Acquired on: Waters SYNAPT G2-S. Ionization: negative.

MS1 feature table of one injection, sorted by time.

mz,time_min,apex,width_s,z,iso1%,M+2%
355.189,7.74,4.0e3,5,-,-,-
661.358,7.74,3.5e3,5,1,41,17
401.195,7.74,3.0e3,5,-,-,-
487.192,7.74,2.0e3,5,-,-,-
849.472,7.74,1.9e3,5,-,-,-
233.119,7.74,1.8e3,3,-,-,-
485.327,7.74,1.3e3,3,-,-,-
699.410,7.74,1.0e3,5,-,-,-
429.262,7.74,9.1e2,8,-,-,-
463.231,7.74,8.6e2,7,-,-,-
601.212,7.74,5.1e2,9,-,-,-
741.200,7.74,5.0e2,9,-,-,-
544.258,7.75,4.9e3,9,-,-,-
679.229,7.75,4.1e3,9,1,31,10
369.229,7.75,4.0e3,5,1,18,-
251.127,7.75,3.1e3,4,-,-,-
455.291,7.75,2.9e3,4,-,-,-
1041.510,7.75,2.0e3,8,-,-,-
473.249,7.75,1.7e3,9,-,-,-
713.315,7.75,1.6e3,4,-,-,-
605.225,7.75,1.5e3,10,-,-,-
469.294,7.75,1.3e3,3,-,-,-
427.211,7.75,1.1e3,5,-,-,-
211.134,7.75,9.5e2,4,-,-,-
515.282,7.75,9.2e2,10,-,-,-
553.210,7.75,9.1e2,7,-,-,-
673.212,7.75,8.0e2,9,-,-,-
387.253,7.75,7.3e2,7,-,-,-
533.226,7.75,7.3e2,12,-,-,-
983.628,7.75,7.1e2,4,-,-,-
423.184,7.75,7.0e2,11,-,-,-
365.196,7.75,5.7e2,13,-,-,-
1131.606,7.75,5.7e2,6,-,-,-
451.271,7.75,4.9e2,6,-,-,-
647.379,7.77,3.8e3,4,1,39,-
747.217,7.77,1.4e3,10,1,31,-
466.329,7.77,6.5e2,9,-,-,-
283.111,7.79,4.1e3,5,1,25,-
529.283,7.79,3.7e3,6,1,34,-
421.220,7.79,3.3e3,4,-,-,-
661.323,7.79,1.8e3,6,1,38,-
335.222,7.79,1.4e3,5,-,-,-
551.265,7.79,1.1e3,7,-,-,-
235.135,7.79,1.1e3,9,-,-,-
393.192,7.79,5.9e2,40,-,-,-
502.325,7.79,5.5e2,7,-,-,-
844.686,7.79,5.3e2,25,-,-,-
321.211,7.79,5.2e2,18,-,-,-
174.956,7.80,2.7e3,31,-,-,-
489.321,7.80,1.6e3,6,-,-,-
480.279,7.80,1.1e3,7,-,-,-
509.258,7.80,8.8e2,8,-,-,-
261.114,7.80,8.2e2,4,-,-,-
539.319,7.80,7.2e2,4,-,-,-
757.412,7.80,6.6e2,4,-,-,-
861.551,7.80,6.4e2,12,-,-,-
384.934,7.80,6.4e2,6,-,-,-
557.306,7.80,6.1e2,6,-,-,-
402.232,7.80,5.8e2,6,-,-,-
385.171,7.80,5.5e2,31,-,-,-
478.317,7.82,5.0e3,4,1,30,-
485.290,7.82,4.2e3,4,1,29,-
454.226,7.82,1.1e3,6,-,-,-
553.278,7.82,9.6e2,5,-,-,-
541.282,7.82,7.1e2,9,-,-,-
541.239,7.84,4.8e3,3,-,-,-
293.179,7.84,2.1e3,6,-,-,-
727.328,7.84,1.8e3,7,-,-,-
901.507,7.84,1.6e3,5,-,-,-
517.280,7.84,1.1e3,5,-,-,-
386.129,7.84,1.1e3,5,-,-,-
305.178,7.84,5.0e2,9,-,-,-
534.295,7.84,5.0e2,26,-,-,-
315.197,7.86,5.0e3,4,-,-,-
353.233,7.86,4.8e3,5,1,25,-
811.536,7.86,4.7e3,7,1,47,-
503.267,7.86,3.2e3,7,1,41,-
782.490,7.86,2.4e3,5,1,74,-
233.118,7.86,2.4e3,4,-,-,-
463.223,7.86,2.3e3,5,-,-,-
513.289,7.86,2.1e3,6,-,-,-
389.270,7.86,1.6e3,7,-,-,-
393.228,7.86,1.6e3,6,-,-,-
491.242,7.86,1.2e3,7,-,-,-
375.184,7.86,9.6e2,9,-,-,-
351.182,7.86,8.7e2,26,-,-,-
299.142,7.86,8.3e2,8,-,-,-
790.529,7.86,5.0e2,10,-,-,-
271.207,7.87,4.5e3,4,-,-,-
492.280,7.87,2.1e3,6,-,-,-
333.207,7.87,1.9e3,5,-,-,-
515.291,7.87,1.4e3,10,-,-,-
773.527,7.87,6.5e2,10,-,-,-
327.233,7.87,6.0e2,13,-,-,-
571.267,7.90,3.8e3,5,1,29,-
403.249,7.90,3.0e3,5,1,20,-
312.125,7.90,2.5e3,5,-,-,-
537.238,7.90,2.5e3,7,-,-,-
457.295,7.90,8.4e2,5,-,-,-
199.133,7.90,8.3e2,7,-,-,-
482.294,7.92,2.6e3,5,-,-,-
443.171,7.94,3.8e3,4,-,-,-
715.328,7.94,1.5e3,4,-,-,-
327.217,7.94,1.5e3,6,-,-,-
591.319,7.94,1.3e3,8,-,-,-
349.202,7.94,1.3e3,8,-,-,-
391.211,7.94,5.8e2,5,-,-,-
342.247,7.94,5.5e2,16,-,-,-
112.986,7.95,2.8e3,16,-,-,-
248.960,7.95,1.8e3,5,-,-,-
538.320,7.95,1.8e3,5,1,35,-
130.966,7.95,1.0e3,16,-,-,-
395.207,7.95,9.1e2,10,-,-,-
384.935,7.95,5.3e2,17,-,-,-
569.309,7.97,4.0e3,3,-,-,-
400.216,7.97,1.5e3,3,-,-,-
511.256,7.97,1.1e3,5,-,-,-
463.222,7.99,3.0e3,4,-,-,-
149.061,7.99,2.3e3,3,-,-,-
485.289,7.99,1.7e3,7,1,31,-
361.166,7.99,8.7e2,5,-,-,-
183.140,7.99,7.9e2,4,-,-,-
701.352,7.99,5.9e2,6,-,-,-
347.185,7.99,5.2e2,8,-,-,-
677.213,8.00,2.8e3,4,-,-,-
633.363,8.00,1.8e3,4,1,42,22
437.221,8.00,1.3e3,5,-,-,-
489.224,8.00,1.2e3,7,-,-,-
603.210,8.00,1.1e3,5,-,-,-
623.346,8.00,1.1e3,3,1,46,-
517.277,8.00,8.7e2,4,-,-,-
502.293,8.00,8.6e2,9,-,-,-
749.526,8.00,5.2e2,9,-,-,-
427.243,8.00,5.2e2,4,-,-,-
499.306,8.02,2.7e3,8,-,-,-
540.335,8.02,2.1e3,4,1,33,-
337.119,8.02,1.9e3,14,-,-,-
599.311,8.02,1.7e3,4,1,31,-
643.311,8.02,1.1e3,6,-,-,-
153.092,8.02,5.3e2,9,-,-,-
533.312,8.02,5.1e2,7,-,-,-
492.279,8.04,2.9e3,7,1,33,-
418.176,8.04,1.5e3,4,-,-,-
494.293,8.04,1.4e3,5,-,-,-
810.527,8.04,8.0e2,38,-,-,-
242.944,8.04,6.8e2,20,-,-,-
465.235,8.04,5.2e2,7,-,-,-
421.260,8.06,2.5e3,4,-,-,-
541.315,8.06,1.6e3,7,1,36,-
291.163,8.06,1.6e3,8,-,-,-
647.377,8.06,1.2e3,7,-,-,-
378.232,8.06,1.2e3,6,-,-,-
441.226,8.06,1.1e3,8,-,-,-
241.144,8.06,9.4e2,6,-,-,-
463.306,8.08,4.7e3,6,1,21,-
713.313,8.08,1.8e3,6,1,31,-
531.295,8.08,1.5e3,6,-,-,-
651.277,8.08,1.4e3,5,-,-,-
461.254,8.08,8.4e2,5,-,-,-
596.290,8.08,6.0e2,8,-,-,-
457.256,8.08,5.0e2,11,-,-,-
569.309,8.10,4.8e3,6,-,-,-
487.306,8.10,4.3e3,6,1,30,-
563.381,8.10,2.0e3,6,1,33,-
555.294,8.10,1.2e3,5,-,-,-
861.545,8.10,1.2e3,11,-,-,-
419.204,8.10,1.1e3,8,-,-,-
316.948,8.10,1.0e3,17,-,-,-
637.294,8.10,9.4e2,6,-,-,-
746.567,8.10,5.4e2,18,-,-,-
333.207,8.12,1.8e3,6,-,-,-
855.593,8.12,1.8e3,15,-,-,-
509.256,8.12,1.3e3,6,-,-,-
333.081,8.12,1.0e3,5,-,-,-
180.973,8.12,9.4e2,15,-,-,-
410.234,8.12,7.1e2,29,-,-,-
802.559,8.14,2.9e3,22,-,-,-
592.266,8.14,1.6e3,29,-,-,-
633.364,8.14,1.6e3,4,1,54,-
421.220,8.14,1.5e3,6,-,-,-
568.265,8.14,1.5e3,26,-,-,-
951.516,8.14,1.3e3,5,1,64,-
533.292,8.14,1.2e3,20,-,-,-
651.410,8.14,1.2e3,4,-,-,-
297.618,8.14,1.1e3,11,-,-,-
588.331,8.14,8.9e2,13,-,-,-
566.343,8.14,6.6e2,18,-,-,-
800.543,8.14,5.5e2,20,1,62,-
154.948,8.14,5.1e2,20,-,-,-
636.252,8.14,5.0e2,20,-,-,-
251.132,8.15,4.1e3,5,1,12,-
149.061,8.15,3.0e3,4,-,-,-
355.248,8.15,1.2e3,10,-,-,-
163.034,8.15,1.2e3,19,-,-,-
480.312,8.15,1.1e3,9,-,-,-
436.249,8.15,9.6e2,14,-,-,-
329.152,8.15,8.6e2,6,-,-,-
777.548,8.15,8.0e2,9,-,-,-
806.571,8.15,7.3e2,13,-,-,-
316.632,8.15,6.8e2,24,2,53,-
